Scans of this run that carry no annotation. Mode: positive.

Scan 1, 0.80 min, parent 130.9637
mz:113.960 int:100; mz:112.090 int:37; mz:114.096 int:34

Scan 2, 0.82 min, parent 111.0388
mz:99.012 int:100; mz:97.028 int:92; mz:87.003 int:79; mz:100.012 int:73; mz:105.015 int:71; mz:106.038 int:38; mz:88.895 int:14

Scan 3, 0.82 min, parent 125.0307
mz:125.030 int:100; mz:80.991 int:35

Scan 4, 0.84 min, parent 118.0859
mz:118.085 int:100; mz:117.965 int:13; mz:118.108 int:12; mz:117.047 int:3

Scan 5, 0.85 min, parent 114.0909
mz:114.092 int:100; mz:113.020 int:29

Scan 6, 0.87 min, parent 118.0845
mz:118.085 int:100; mz:98.984 int:16

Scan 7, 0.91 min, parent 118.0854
mz:118.087 int:100; mz:112.267 int:18

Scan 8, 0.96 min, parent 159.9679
mz:141.960 int:100; mz:159.965 int:58; mz:141.090 int:48; mz:97.965 int:40; mz:118.065 int:35; mz:143.998 int:27

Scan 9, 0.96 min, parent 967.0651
mz:922.016 int:100; mz:923.004 int:38; mz:802.622 int:36; mz:319.933 int:34; mz:789.997 int:25; mz:309.963 int:21; mz:923.144 int:21; mz:229.914 int:20; mz:903.857 int:19; mz:320.922 int:18; mz:655.903 int:17; mz:668.750 int:17; mz:923.494 int:17; mz:924.135 int:16; mz:921.556 int:16; mz:622.735 int:15; mz:732.887 int:13; mz:545.950 int:12; mz:922.419 int:12; mz:664.813 int:11; mz:616.722 int:10; mz:319.982 int:5

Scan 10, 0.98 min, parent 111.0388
mz:98.510 int:100; mz:99.012 int:64; mz:89.509 int:55; mz:99.529 int:49; mz:105.776 int:5

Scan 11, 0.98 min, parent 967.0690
mz:922.020 int:100; mz:923.007 int:69; mz:924.008 int:57; mz:545.950 int:45; mz:268.925 int:35; mz:319.940 int:35; mz:856.001 int:35; mz:679.802 int:34; mz:283.147 int:33; mz:433.950 int:33; mz:876.814 int:30; mz:925.006 int:30; mz:930.680 int:24; mz:877.815 int:19; mz:674.737 int:15; mz:365.142 int:5

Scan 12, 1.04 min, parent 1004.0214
mz:943.992 int:100; mz:657.217 int:34; mz:968.543 int:30; mz:944.052 int:28; mz:938.879 int:26; mz:223.092 int:24; mz:950.053 int:24; mz:766.348 int:24; mz:504.703 int:21; mz:632.232 int:20; mz:533.067 int:19; mz:815.372 int:18; mz:780.940 int:16; mz:886.850 int:15; mz:893.749 int:13; mz:944.987 int:10

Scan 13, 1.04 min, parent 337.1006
mz:337.098 int:100; mz:305.044 int:37; mz:251.928 int:36; mz:228.064 int:35; mz:292.985 int:34; mz:333.867 int:27; mz:319.293 int:25; mz:318.097 int:22; mz:314.878 int:21

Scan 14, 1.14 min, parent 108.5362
mz:86.005 int:100; mz:98.518 int:91; mz:97.513 int:85; mz:90.943 int:46

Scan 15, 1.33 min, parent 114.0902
mz:114.028 int:100; mz:114.091 int:89

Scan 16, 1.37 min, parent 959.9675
mz:959.964 int:100; mz:104.107 int:40; mz:608.765 int:40; mz:693.969 int:36; mz:386.951 int:35; mz:855.204 int:33; mz:730.467 int:32; mz:357.918 int:31; mz:416.845 int:31; mz:722.051 int:29; mz:872.628 int:28; mz:825.988 int:26; mz:401.058 int:10; mz:560.374 int:5

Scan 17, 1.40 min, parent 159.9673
mz:159.971 int:100; mz:117.957 int:59; mz:141.088 int:59; mz:97.969 int:58; mz:141.970 int:57; mz:108.959 int:51; mz:118.941 int:35

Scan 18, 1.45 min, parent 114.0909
mz:114.092 int:100; mz:102.970 int:16

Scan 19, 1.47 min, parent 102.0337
mz:90.526 int:100; mz:97.027 int:61; mz:88.524 int:35; mz:77.357 int:5

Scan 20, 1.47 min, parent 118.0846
mz:118.086 int:100; mz:118.063 int:19

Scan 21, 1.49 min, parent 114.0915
mz:114.090 int:100; mz:113.067 int:23; mz:114.054 int:18; mz:114.158 int:5

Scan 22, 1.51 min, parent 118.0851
mz:118.087 int:100; mz:98.955 int:15; mz:101.046 int:11; mz:99.040 int:3

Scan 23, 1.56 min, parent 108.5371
mz:87.007 int:100; mz:96.012 int:95; mz:105.017 int:76; mz:100.854 int:21

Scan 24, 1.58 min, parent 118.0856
mz:118.084 int:100; mz:102.058 int:20; mz:89.828 int:2

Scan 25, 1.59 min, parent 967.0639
mz:922.013 int:100; mz:891.534 int:40; mz:750.069 int:34; mz:433.938 int:28; mz:922.994 int:25; mz:665.905 int:23; mz:677.979 int:23; mz:670.994 int:21; mz:773.774 int:21; mz:924.003 int:21; mz:232.923 int:19; mz:681.068 int:19; mz:790.989 int:18; mz:900.889 int:17; mz:872.916 int:16; mz:455.918 int:14; mz:920.760 int:14; mz:590.477 int:13; mz:786.707 int:12; mz:350.261 int:12; mz:938.027 int:12; mz:827.378 int:11

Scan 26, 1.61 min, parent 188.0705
mz:188.067 int:100; mz:143.102 int:36; mz:142.070 int:35; mz:107.087 int:34; mz:163.962 int:31; mz:170.063 int:31; mz:181.943 int:31; mz:172.037 int:28; mz:125.983 int:28; mz:146.058 int:27; mz:126.058 int:13

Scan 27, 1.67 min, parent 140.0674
mz:84.960 int:100; mz:102.968 int:95; mz:120.979 int:91; mz:116.002 int:34; mz:97.052 int:33; mz:126.960 int:24; mz:103.048 int:11

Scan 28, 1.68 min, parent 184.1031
mz:113.966 int:100; mz:139.987 int:96; mz:100.075 int:94; mz:161.985 int:93; mz:141.965 int:91; mz:123.043 int:90; mz:125.034 int:84; mz:123.083 int:81; mz:102.929 int:78; mz:160.970 int:78; mz:159.969 int:77; mz:154.051 int:74; mz:162.007 int:74; mz:125.987 int:70; mz:131.977 int:65; mz:177.977 int:64; mz:148.971 int:59; mz:141.053 int:55; mz:142.089 int:54; mz:97.968 int:45; mz:163.135 int:38; mz:116.972 int:23

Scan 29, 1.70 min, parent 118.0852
mz:118.085 int:100; mz:97.185 int:21

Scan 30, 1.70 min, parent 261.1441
mz:132.099 int:100; mz:261.141 int:65; mz:143.107 int:54; mz:123.061 int:50; mz:140.082 int:47; mz:225.155 int:42; mz:95.047 int:41; mz:198.108 int:39; mz:196.018 int:39; mz:245.211 int:35; mz:130.052 int:27; mz:181.115 int:23

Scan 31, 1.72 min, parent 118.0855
mz:118.086 int:100; mz:99.040 int:14

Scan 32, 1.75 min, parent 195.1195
mz:170.973 int:100; mz:133.080 int:95; mz:185.982 int:79; mz:151.153 int:68; mz:195.117 int:32; mz:142.924 int:10; mz:158.807 int:10

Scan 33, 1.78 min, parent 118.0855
mz:118.086 int:100; mz:98.957 int:12

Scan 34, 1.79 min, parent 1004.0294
mz:944.003 int:100; mz:816.781 int:41; mz:876.496 int:36; mz:696.757 int:34; mz:796.590 int:29; mz:887.833 int:26; mz:674.587 int:22; mz:817.775 int:20; mz:840.945 int:20; mz:903.755 int:20; mz:922.601 int:20; mz:945.995 int:18; mz:716.681 int:18; mz:562.013 int:13; mz:492.990 int:12; mz:665.043 int:11; mz:869.788 int:11; mz:330.946 int:9

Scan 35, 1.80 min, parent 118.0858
mz:118.086 int:100; mz:117.965 int:15; mz:118.108 int:9; mz:118.155 int:6

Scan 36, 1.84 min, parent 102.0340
mz:97.024 int:100; mz:99.535 int:56

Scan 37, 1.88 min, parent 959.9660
mz:959.972 int:100; mz:957.994 int:37; mz:98.953 int:31; mz:787.939 int:28; mz:904.556 int:26; mz:211.128 int:23; mz:183.919 int:22; mz:640.663 int:21; mz:744.650 int:21; mz:407.100 int:20; mz:621.040 int:19; mz:586.968 int:18; mz:803.118 int:18; mz:289.085 int:16; mz:849.047 int:16; mz:366.975 int:15; mz:672.683 int:15; mz:833.444 int:15; mz:623.807 int:13; mz:774.991 int:12; mz:614.079 int:11; mz:943.068 int:10

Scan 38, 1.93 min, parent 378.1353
mz:199.058 int:100; mz:181.049 int:57; mz:343.102 int:50; mz:165.104 int:48; mz:225.101 int:36; mz:331.223 int:36; mz:199.088 int:34; mz:338.076 int:31; mz:376.218 int:31; mz:109.073 int:29; mz:217.062 int:29; mz:155.069 int:26; mz:294.925 int:23; mz:313.173 int:19; mz:218.778 int:9

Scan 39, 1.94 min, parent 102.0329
mz:88.023 int:100; mz:79.019 int:87; mz:97.028 int:37; mz:91.030 int:37; mz:94.042 int:26

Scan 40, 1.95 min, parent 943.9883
mz:943.991 int:100; mz:486.778 int:17; mz:760.049 int:16; mz:802.166 int:12; mz:613.986 int:12; mz:672.199 int:11; mz:632.492 int:10; mz:772.188 int:10; mz:812.917 int:10; mz:275.083 int:9; mz:758.915 int:8; mz:405.946 int:8; mz:831.236 int:8; mz:579.146 int:7; mz:873.151 int:7; mz:594.702 int:6; mz:750.908 int:6; mz:885.371 int:5; mz:756.841 int:5; mz:681.026 int:4

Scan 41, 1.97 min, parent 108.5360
mz:98.513 int:100; mz:97.511 int:36

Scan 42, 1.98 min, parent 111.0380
mz:108.013 int:100; mz:97.013 int:85; mz:96.009 int:66; mz:99.010 int:63; mz:111.040 int:59; mz:99.074 int:28

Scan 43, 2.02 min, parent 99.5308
mz:88.022 int:100

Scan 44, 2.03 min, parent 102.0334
mz:97.028 int:100; mz:99.530 int:96; mz:90.524 int:45; mz:88.024 int:36; mz:80.032 int:15; mz:97.254 int:11

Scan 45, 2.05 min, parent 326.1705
mz:310.230 int:100; mz:285.045 int:93; mz:110.068 int:85; mz:179.061 int:80; mz:309.225 int:80; mz:310.085 int:78; mz:311.182 int:68; mz:264.167 int:64; mz:212.065 int:58; mz:275.241 int:58; mz:224.127 int:51; mz:301.009 int:45; mz:262.877 int:39; mz:156.086 int:32; mz:229.878 int:22; mz:309.921 int:20; mz:321.735 int:9

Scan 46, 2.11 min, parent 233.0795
mz:233.076 int:100; mz:111.075 int:62; mz:172.822 int:52; mz:213.007 int:49; mz:170.993 int:45; mz:213.919 int:44; mz:217.152 int:43; mz:196.110 int:38; mz:204.079 int:29

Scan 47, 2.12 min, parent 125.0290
mz:110.994 int:100; mz:122.464 int:18

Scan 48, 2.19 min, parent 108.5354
mz:98.515 int:100; mz:97.515 int:91; mz:87.005 int:89; mz:106.518 int:80; mz:96.007 int:50; mz:99.819 int:7

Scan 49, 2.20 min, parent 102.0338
mz:88.024 int:100; mz:99.531 int:57; mz:97.026 int:21

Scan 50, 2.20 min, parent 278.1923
mz:268.078 int:100; mz:225.149 int:76; mz:185.079 int:56; mz:191.086 int:54; mz:259.064 int:53; mz:139.109 int:52; mz:192.088 int:52; mz:243.160 int:48; mz:167.103 int:46; mz:223.131 int:45; mz:234.138 int:45; mz:173.147 int:44; mz:144.067 int:41; mz:211.986 int:41; mz:233.129 int:39; mz:161.133 int:38; mz:179.085 int:38; mz:165.050 int:35; mz:199.097 int:35; mz:201.077 int:35; mz:217.102 int:34; mz:261.129 int:33

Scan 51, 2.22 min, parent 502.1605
mz:191.026 int:100; mz:352.150 int:95; mz:188.089 int:92; mz:204.096 int:92; mz:298.788 int:92; mz:319.048 int:91; mz:502.154 int:89; mz:192.985 int:86; mz:215.063 int:83; mz:185.040 int:81; mz:187.084 int:77; mz:365.172 int:75; mz:400.076 int:75; mz:499.461 int:67; mz:137.060 int:66; mz:255.071 int:66; mz:441.433 int:66; mz:486.124 int:64; mz:318.093 int:62; mz:402.066 int:61; mz:255.115 int:56; mz:265.070 int:55

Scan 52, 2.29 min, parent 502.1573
mz:502.164 int:100; mz:472.139 int:32; mz:242.114 int:25; mz:285.120 int:25; mz:307.214 int:25; mz:389.097 int:25; mz:373.128 int:21; mz:323.988 int:21; mz:259.077 int:20; mz:137.063 int:20; mz:246.842 int:20; mz:407.253 int:20; mz:471.088 int:20; mz:249.950 int:19; mz:303.127 int:19; mz:229.098 int:19; mz:229.062 int:19; mz:268.173 int:17; mz:386.791 int:17; mz:486.155 int:14; mz:317.073 int:13; mz:469.843 int:13

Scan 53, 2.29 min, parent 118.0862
mz:118.086 int:100; mz:99.000 int:16

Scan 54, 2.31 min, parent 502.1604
mz:502.163 int:100; mz:118.082 int:46; mz:245.189 int:36; mz:471.081 int:29; mz:273.085 int:28; mz:281.133 int:28; mz:369.225 int:26; mz:395.966 int:26; mz:416.179 int:26; mz:405.097 int:25; mz:378.063 int:24; mz:280.946 int:22; mz:220.015 int:20; mz:499.451 int:19; mz:495.027 int:17; mz:387.076 int:15; mz:216.099 int:14; mz:317.076 int:13; mz:191.026 int:10; mz:441.975 int:9; mz:473.132 int:8; mz:385.990 int:6

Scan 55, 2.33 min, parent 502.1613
mz:502.164 int:100; mz:281.050 int:47; mz:262.963 int:31; mz:355.215 int:29; mz:329.244 int:28; mz:450.239 int:27; mz:269.996 int:27; mz:388.995 int:25; mz:227.125 int:23; mz:209.041 int:22; mz:341.098 int:22; mz:135.004 int:22; mz:359.153 int:22; mz:214.125 int:21; mz:457.128 int:21; mz:283.106 int:18; mz:427.279 int:18; mz:281.140 int:17; mz:460.198 int:17; mz:494.160 int:16; mz:235.073 int:15; mz:494.461 int:15

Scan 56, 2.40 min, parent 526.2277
mz:347.145 int:100; mz:211.074 int:81; mz:253.085 int:61; mz:293.113 int:51; mz:266.918 int:50; mz:176.099 int:43; mz:245.096 int:41; mz:267.102 int:41; mz:311.133 int:41; mz:251.113 int:39; mz:172.115 int:37; mz:297.134 int:37; mz:435.115 int:37; mz:468.229 int:36; mz:353.004 int:34; mz:254.090 int:34; mz:465.223 int:34; mz:367.074 int:33; mz:383.023 int:32; mz:276.099 int:31; mz:195.097 int:30; mz:185.078 int:29

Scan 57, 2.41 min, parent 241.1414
mz:241.142 int:100; mz:181.014 int:29; mz:101.072 int:23; mz:99.056 int:22; mz:147.113 int:21; mz:111.084 int:20; mz:221.068 int:20; mz:197.119 int:18; mz:189.124 int:13; mz:141.053 int:13; mz:199.030 int:10

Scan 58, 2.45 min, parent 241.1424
mz:140.053 int:100; mz:84.045 int:99; mz:208.074 int:89; mz:200.083 int:78; mz:195.064 int:76; mz:197.127 int:71; mz:107.068 int:67; mz:205.211 int:66; mz:128.060 int:64; mz:207.144 int:57; mz:194.232 int:53; mz:173.993 int:49; mz:156.073 int:38; mz:223.128 int:26

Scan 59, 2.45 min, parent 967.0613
mz:922.005 int:100; mz:679.113 int:77; mz:163.077 int:51; mz:535.898 int:50; mz:474.886 int:48; mz:515.294 int:48; mz:809.010 int:46; mz:923.025 int:46; mz:552.753 int:45; mz:818.043 int:45; mz:283.153 int:43; mz:829.317 int:41; mz:545.931 int:40; mz:656.194 int:39; mz:267.109 int:37; mz:383.074 int:36; mz:217.073 int:35; mz:801.575 int:35; mz:964.323 int:35; mz:905.179 int:34; mz:869.050 int:33; mz:919.482 int:33

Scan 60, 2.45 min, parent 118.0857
mz:118.086 int:100; mz:99.040 int:11

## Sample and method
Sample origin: Homo sapiens
MS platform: maXis
Clinical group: healthy
Time: week 1.5
Material: skin swab, Face
Method: C18 positive ESI, maXis Q-TOF
Treatment: no beauty products
Project: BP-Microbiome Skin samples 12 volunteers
